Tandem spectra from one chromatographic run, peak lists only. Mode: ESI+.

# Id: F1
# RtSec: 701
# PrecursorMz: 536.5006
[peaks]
110.0961 552
140.1162 644
193.0824 513
203.1813 592
252.2670 474
254.2873 1000
255.2846 460
266.8429 579
269.3080 579
282.3215 644
283.1771 644
284.2949 921
285.2468 539
285.2939 921
307.8022 474
346.7850 513
409.4267 500
419.7701 552
453.7888 460
463.3160 526
471.7834 395
493.5512 513
494.5326 395
520.5427 513
520.5837 500
521.5172 711
533.4097 381
533.5845 881
534.3293 605
534.4251 447
534.5663 408
//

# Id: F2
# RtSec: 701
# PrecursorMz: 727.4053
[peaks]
127.0416 41
139.1123 39
231.2281 39
235.2118 40
237.2275 42
239.2111 41
247.1857 39
299.2434 54
310.2437 37
311.2582 509
312.2635 128
329.2856 51
345.2379 50
357.1438 48
473.3188 50
547.4789 67
557.4736 36
565.4933 38
570.3922 38
633.7335 47
660.4333 65
661.4072 40
662.4536 63
672.0135 38
680.4166 39
685.4358 1000
685.6741 49
686.4398 394
686.9954 52
687.4433 186
688.4592 66
710.5256 40
723.5017 112
724.5012 61
725.5102 67
725.5877 71
//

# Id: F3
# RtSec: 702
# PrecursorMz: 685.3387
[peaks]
117.0934 549
175.1279 412
275.9802 412
330.2343 422
353.1008 500
393.7873 637
411.1024 510
437.4156 431
461.5478 471
475.8883 500
541.3865 422
546.3563 402
546.5657 431
547.0170 402
556.3830 422
613.8984 559
618.4113 569
619.6752 402
621.4346 471
635.5417 529
664.4644 725
665.4571 608
669.5693 422
679.3877 412
682.7995 500
683.4335 1000
683.5319 814
//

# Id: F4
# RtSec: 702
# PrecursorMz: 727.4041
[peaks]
311.2576 87
547.4791 21
664.4544 23
685.4353 1000
686.4399 554
687.4400 154
688.4482 22
724.4978 29
725.5769 28
//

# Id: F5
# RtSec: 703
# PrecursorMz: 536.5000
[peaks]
190.8709 455
228.2268 420
241.1286 580
267.1891 432
284.2992 398
284.3312 580
285.2983 409
297.2325 443
311.2527 364
320.7929 580
345.2149 398
418.9298 420
492.5462 432
493.5638 375
494.5352 284
520.5605 409
521.4432 523
527.1338 455
528.1210 398
533.3344 545
533.3550 693
533.4602 443
533.5515 500
533.6961 409
533.8257 1000
534.5897 852
//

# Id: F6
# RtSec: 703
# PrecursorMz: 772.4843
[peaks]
108.0810 964
111.0898 482
197.1147 542
219.0622 458
226.9542 506
248.1715 687
309.2484 470
311.2532 518
339.3250 494
346.1287 602
416.3152 470
453.4445 506
492.1021 554
495.2855 819
499.9059 494
523.3331 518
531.4553 470
544.1447 687
547.4453 470
581.3350 614
613.4991 566
634.5038 590
634.8680 482
723.5931 470
724.3748 482
730.6488 470
735.5191 494
742.9911 506
754.5880 542
761.4523 530
768.5132 518
768.6311 470
769.6921 795
770.5659 747
770.8404 1000
772.4870 566
//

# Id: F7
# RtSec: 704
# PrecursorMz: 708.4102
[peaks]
142.9398 47
251.0383 38
261.9941 40
295.8137 52
307.1104 41
332.2838 38
336.3075 41
364.1864 44
383.1405 46
404.9125 42
434.1338 41
439.2057 319
440.2082 74
481.3293 39
495.2654 1000
496.2679 310
497.2672 87
505.4915 41
551.3256 586
552.3278 263
553.3251 120
553.6028 42
566.8935 50
607.3847 112
608.3942 100
637.4121 92
638.4020 80
663.4493 830
664.4516 319
665.4578 92
666.4656 59
705.4241 61
705.4773 77
705.5931 40
706.4708 54
706.5223 45
//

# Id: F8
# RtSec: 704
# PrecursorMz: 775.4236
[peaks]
97.0666 361
109.0751 316
115.0760 331
118.1204 323
121.0995 346
185.0413 331
192.1319 316
226.9461 338
267.1108 353
271.1913 361
293.2730 353
363.9282 331
440.2121 353
479.3669 323
493.2770 924
493.3694 361
494.2765 1000
495.2994 586
495.3470 391
521.3129 346
523.3058 398
524.3230 451
639.4196 331
683.4282 338
708.5455 361
713.6606 489
751.0986 421
771.4830 729
772.4063 331
772.4855 444
772.6117 406
772.8594 534
773.3730 406
773.5513 737
773.8557 391
775.4261 323
//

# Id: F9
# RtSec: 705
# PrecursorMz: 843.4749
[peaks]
135.1167 291
177.1409 297
179.1593 304
226.9557 277
232.9897 304
233.1811 318
251.1057 345
272.9912 277
279.0829 297
291.0059 297
291.1977 331
292.2088 419
299.1922 338
303.1391 291
340.1992 304
433.2988 284
439.4380 345
475.2219 297
569.5001 284
579.3431 284
583.2356 743
584.2549 331
585.2415 297
600.0814 345
642.4199 331
775.5317 750
776.5348 696
787.7875 358
797.5217 331
839.3951 284
839.4882 1000
839.6703 297
840.0985 297
840.4897 669
840.5600 338
841.4999 412
//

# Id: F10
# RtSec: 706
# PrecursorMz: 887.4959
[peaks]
128.0463 48
135.1144 49
142.9357 45
148.9521 38
158.9682 39
223.0896 44
225.1539 38
226.1492 48
226.9472 103
227.0928 38
227.1292 49
266.1082 46
278.0445 40
311.2594 56
312.2592 41
395.2551 42
403.1945 40
445.2802 50
494.5613 45
495.2962 231
496.2969 68
497.3264 39
575.2507 38
620.4230 41
622.8815 39
661.4666 60
703.4838 43
748.1984 58
749.5158 1000
750.5182 417
751.5281 210
752.5396 62
884.6234 42
884.8393 43
885.5616 56
885.8458 65
//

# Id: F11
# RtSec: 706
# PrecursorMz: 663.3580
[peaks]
184.8880 127
191.1247 114
226.9558 117
256.2716 159
328.0949 114
363.1698 241
383.1469 265
384.1456 241
409.2383 109
430.9109 135
436.2197 146
438.2191 130
439.2022 621
440.2032 125
458.3833 106
491.2570 106
495.2683 685
496.2706 583
497.2708 204
497.3069 199
499.9080 117
511.5016 133
522.9368 106
551.3345 390
566.8632 109
607.3906 1000
607.9549 109
608.3989 438
623.4281 111
628.9052 114
642.5613 109
659.4885 149
660.5364 154
660.5563 141
660.7402 114
661.4458 204
//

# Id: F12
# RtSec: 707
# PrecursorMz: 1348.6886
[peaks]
158.9648 31
555.2723 33
652.3939 34
667.5604 39
670.2467 38
682.4592 46
685.4377 1000
685.5452 31
685.8317 40
685.8995 31
686.4390 570
686.5172 96
687.4367 102
688.4390 71
703.4523 47
750.5143 75
752.5209 45
775.5275 27
837.5026 35
838.4732 39
1018.7412 37
1346.7090 37
//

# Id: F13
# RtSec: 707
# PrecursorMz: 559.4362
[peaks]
142.9405 468
144.9506 597
158.9648 636
226.9520 520
278.1441 558
286.9032 532
354.8955 468
360.3139 546
512.4921 714
548.4908 507
555.8550 532
556.4957 1000
556.5543 546
556.5919 507
//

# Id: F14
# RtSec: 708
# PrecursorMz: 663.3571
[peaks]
96.0794 149
136.0642 165
158.9621 133
168.9484 120
226.9493 354
262.1851 161
267.1735 139
279.1667 139
281.0750 130
307.1036 123
383.1442 168
396.2164 234
405.9876 152
430.9199 142
434.2182 130
439.2043 915
440.2013 187
464.2546 136
495.2694 1000
495.3441 152
496.2679 516
497.2671 123
528.7216 139
538.5950 139
543.4130 127
551.3329 202
553.3237 120
577.5286 130
598.4001 127
607.3951 405
644.5440 133
650.7675 168
659.4917 139
659.5582 127
660.5135 123
661.4610 171
//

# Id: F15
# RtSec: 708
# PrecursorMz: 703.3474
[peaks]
63.9277 84
142.9474 92
158.9648 96
226.9527 234
352.0630 96
362.9318 133
384.1893 105
402.3035 94
430.9171 236
431.9117 152
439.2031 117
495.2645 1000
498.9090 101
502.3972 92
534.1526 101
551.3259 472
568.9153 92
599.3643 115
607.3894 131
634.9014 101
637.4022 131
647.4874 88
660.9898 86
663.4540 433
664.4545 103
665.4551 111
666.4647 111
669.4576 127
669.9880 113
685.4313 115
686.4335 90
699.4971 117
699.9749 144
700.4105 96
700.5305 123
701.4073 400
//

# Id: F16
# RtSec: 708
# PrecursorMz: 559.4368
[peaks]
219.0332 618
281.2918 474
288.9294 632
427.4119 513
441.7429 553
457.2628 579
457.3053 474
493.1133 500
497.5210 526
509.9763 645
555.8870 539
556.4548 553
557.3704 461
557.4346 1000
//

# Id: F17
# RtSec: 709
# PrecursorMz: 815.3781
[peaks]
150.1287 66
156.1372 43
237.2290 49
329.0259 62
341.0489 61
351.2477 114
352.2520 85
353.2643 92
473.3142 52
495.2932 221
496.3080 90
535.2835 65
555.2254 58
563.3519 47
577.2738 51
583.2700 77
584.2502 68
585.2543 52
587.4677 93
589.4794 352
590.4795 103
591.4713 53
676.4476 53
749.5159 1000
749.6062 46
750.5203 561
751.5242 167
771.4946 103
773.5054 51
811.4618 218
811.6502 48
812.0404 44
812.4653 324
813.4606 112
813.6115 57
813.6586 55
//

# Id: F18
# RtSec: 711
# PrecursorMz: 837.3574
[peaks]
158.9665 72
169.9138 59
173.0778 223
178.1105 71
213.0923 62
226.9510 209
243.0819 56
270.9831 131
299.1969 77
301.2091 62
302.2229 102
329.0237 250
333.2383 89
379.1935 75
384.2502 60
430.9162 93
433.2675 61
481.3078 62
481.3946 59
566.8975 116
579.2108 58
579.3454 80
581.1088 58
581.2347 607
582.2392 171
583.2500 1000
583.4951 80
584.2565 479
585.2519 174
687.4705 67
749.5003 65
827.7574 71
828.1468 56
835.2279 60
835.5197 60
835.5703 58
//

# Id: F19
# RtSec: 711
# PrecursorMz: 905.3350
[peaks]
164.0797 50
225.1139 47
226.9237 57
226.9521 88
238.1743 49
249.1376 49
249.1627 72
303.1306 48
561.3798 46
564.9052 46
566.8847 71
576.3984 54
581.2356 88
582.2365 68
583.2519 177
584.2556 128
619.3921 47
623.3799 159
624.3723 73
637.4005 52
675.0217 51
741.2982 50
749.5079 59
770.8475 58
775.5558 47
837.4750 1000
838.4759 608
838.8835 51
839.4769 279
839.6099 59
875.5489 53
901.7003 56
903.1290 53
903.2246 50
903.5516 76
903.7031 62
//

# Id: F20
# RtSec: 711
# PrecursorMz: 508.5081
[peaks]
226.9507 740
257.3026 685
257.7887 1000
266.7986 648
267.1920 704
283.3067 704
284.3068 926
318.7928 889
361.7865 759
371.1606 722
391.1811 666
405.2367 666
406.2588 908
437.7189 722
464.2957 833
470.3349 740
478.2259 815
502.5291 666
503.7699 815
505.5515 666
506.3496 889
506.4262 759
506.5278 518
//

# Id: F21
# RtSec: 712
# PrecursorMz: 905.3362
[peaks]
226.9533 87
241.1713 51
242.2850 52
243.9449 60
245.0990 53
246.1065 51
255.2294 45
320.2294 47
329.1208 46
362.9301 94
501.9133 53
517.3472 51
581.2357 72
582.2461 73
583.2550 302
584.2550 99
585.2554 70
623.3775 129
634.8798 61
637.3425 56
646.4267 56
655.6415 46
749.5137 57
834.9988 46
837.3890 83
837.4708 1000
838.4756 581
839.4814 200
840.4882 89
842.4828 51
901.6664 58
901.7414 58
902.2614 46
903.4451 48
903.5804 62
903.6876 60
//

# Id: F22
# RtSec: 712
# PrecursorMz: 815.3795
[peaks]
150.1275 51
195.1052 40
226.9486 65
230.9926 51
232.2903 44
249.0104 47
259.0968 38
299.0700 37
311.2566 76
335.2543 38
351.2491 83
353.2606 58
481.3025 42
482.4556 36
495.2931 219
535.2827 46
555.2160 40
558.2260 43
589.4738 317
590.4847 136
633.5004 37
651.4347 39
720.9606 37
749.5155 1000
749.6082 42
750.5167 385
751.5239 106
771.4971 78
786.0525 37
811.4638 149
812.4615 159
812.7016 65
812.9108 39
813.0981 38
813.4597 81
813.6498 55
//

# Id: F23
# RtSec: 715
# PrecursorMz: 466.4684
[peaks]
205.1025 512
242.2865 512
255.1121 488
256.2957 670
265.9575 853
268.3023 427
319.2370 597
348.7133 463
353.1378 609
358.6822 573
365.1818 561
379.8554 597
421.2907 536
427.2129 549
454.5038 451
462.8520 512
463.1642 317
463.2866 975
463.7713 987
464.1983 463
464.2962 463
464.4828 524
464.5170 1000
//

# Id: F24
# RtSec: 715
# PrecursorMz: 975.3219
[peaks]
226.9487 80
241.0912 64
243.1067 51
256.2925 68
287.0938 64
291.2251 61
292.9765 73
315.2323 61
351.1054 82
362.9326 140
566.8838 110
566.9644 52
582.2478 115
583.2594 75
584.2491 52
631.4943 54
702.8658 54
797.1266 58
828.6050 56
837.4786 1000
838.4734 384
838.8234 69
839.4880 240
840.5106 65
841.4885 57
841.8196 61
861.5668 72
905.4608 97
906.4693 79
913.6630 89
928.4518 58
929.4462 85
972.7610 65
973.4482 354
973.6027 65
973.6911 577
//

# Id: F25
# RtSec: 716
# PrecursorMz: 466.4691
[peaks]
214.2531 245
217.8858 252
226.9541 1000
227.9560 306
238.0825 279
242.2896 286
268.3125 299
273.0889 320
290.2416 265
338.7791 299
372.9152 252
385.1875 265
395.9938 238
433.2516 347
437.2451 306
463.3201 211
463.7837 463
464.2750 340
464.4004 272
464.5160 361
//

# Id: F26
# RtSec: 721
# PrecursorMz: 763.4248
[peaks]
112.0274 217
135.1166 179
155.1147 175
158.9621 175
176.1252 179
243.0876 179
244.0891 179
245.0600 175
270.3313 236
311.2723 285
404.2697 175
493.5569 205
495.2912 361
496.2936 354
507.3020 190
509.3072 262
510.3129 399
522.6004 555
523.5461 183
537.3216 205
619.4592 163
628.5602 179
632.4226 224
647.4274 171
647.4634 175
648.4636 361
648.5161 198
714.5620 186
727.5026 304
728.0287 179
728.5293 194
759.5757 787
760.4446 167
760.5794 1000
761.5772 601
761.6678 285
//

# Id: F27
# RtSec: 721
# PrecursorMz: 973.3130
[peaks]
218.9097 102
226.9487 194
291.2467 123
305.1724 116
310.1774 104
311.2602 95
351.1155 125
362.9236 350
418.9311 120
430.9139 232
437.2547 104
498.9035 116
548.3784 95
584.2381 97
623.2238 109
672.4681 109
686.6285 100
702.8730 102
749.5258 171
756.5866 141
837.4767 1000
838.4866 820
838.8178 100
838.8568 141
839.4891 401
839.5847 107
840.4973 255
855.5672 102
862.4644 137
905.4641 317
907.4895 102
969.6722 144
969.9222 104
970.7353 238
971.5950 181
971.7409 310
//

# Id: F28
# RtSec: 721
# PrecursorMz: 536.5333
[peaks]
144.9312 363
158.9647 431
174.9152 353
181.1140 421
240.2649 569
254.2907 431
262.2625 402
264.9342 520
267.2067 314
275.0992 402
282.2791 382
282.3275 343
284.2992 1000
338.3810 392
349.2538 421
415.3345 343
458.9410 421
472.3716 373
481.2482 382
489.8066 853
492.5628 421
507.8086 343
520.5864 480
533.3301 520
533.4036 363
533.5093 647
533.8679 363
534.3416 500
534.4848 314
534.5526 725
//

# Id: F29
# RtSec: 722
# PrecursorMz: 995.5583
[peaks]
133.0292 516
141.9927 409
218.9126 463
226.9572 473
289.2432 441
294.9359 516
351.0968 506
362.9198 463
373.1967 548
379.2057 495
403.2141 419
430.9076 581
437.8456 419
489.2914 559
507.2929 495
555.2587 430
582.2437 419
631.4268 484
669.2365 452
686.4354 463
722.9637 506
735.5589 441
749.5098 495
750.5222 419
795.9000 430
802.8253 452
840.6572 570
845.6029 441
854.5080 473
863.4857 1000
917.0952 495
991.6476 570
992.6708 710
992.8796 473
993.4440 473
993.9525 538
//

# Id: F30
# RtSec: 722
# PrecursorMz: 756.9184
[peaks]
146.1049 609
177.0559 783
220.9428 666
226.9500 652
235.1326 971
240.2649 638
250.1415 551
253.0656 551
271.1366 551
321.1931 710
327.9546 565
346.2740 652
359.0379 594
360.2832 609
375.3138 536
379.9112 536
383.3240 710
488.3411 522
536.3441 696
568.4363 812
620.4277 609
621.4125 565
624.8520 565
647.4550 826
687.5405 551
692.4385 551
712.3907 1000
713.4120 623
714.4075 522
752.5251 594
752.6618 536
753.3388 580
753.5217 870
753.5683 884
754.5472 942
//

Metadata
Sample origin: Cyanobacteria
Instrument: maXis
Preparation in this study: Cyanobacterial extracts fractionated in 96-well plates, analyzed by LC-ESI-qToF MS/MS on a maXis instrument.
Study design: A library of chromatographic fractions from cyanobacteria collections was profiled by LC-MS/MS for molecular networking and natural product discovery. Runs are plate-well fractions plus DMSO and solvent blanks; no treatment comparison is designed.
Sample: method: LC-ESI-qToF MS/MS, maXis
Study: Cyanobacteria
Repository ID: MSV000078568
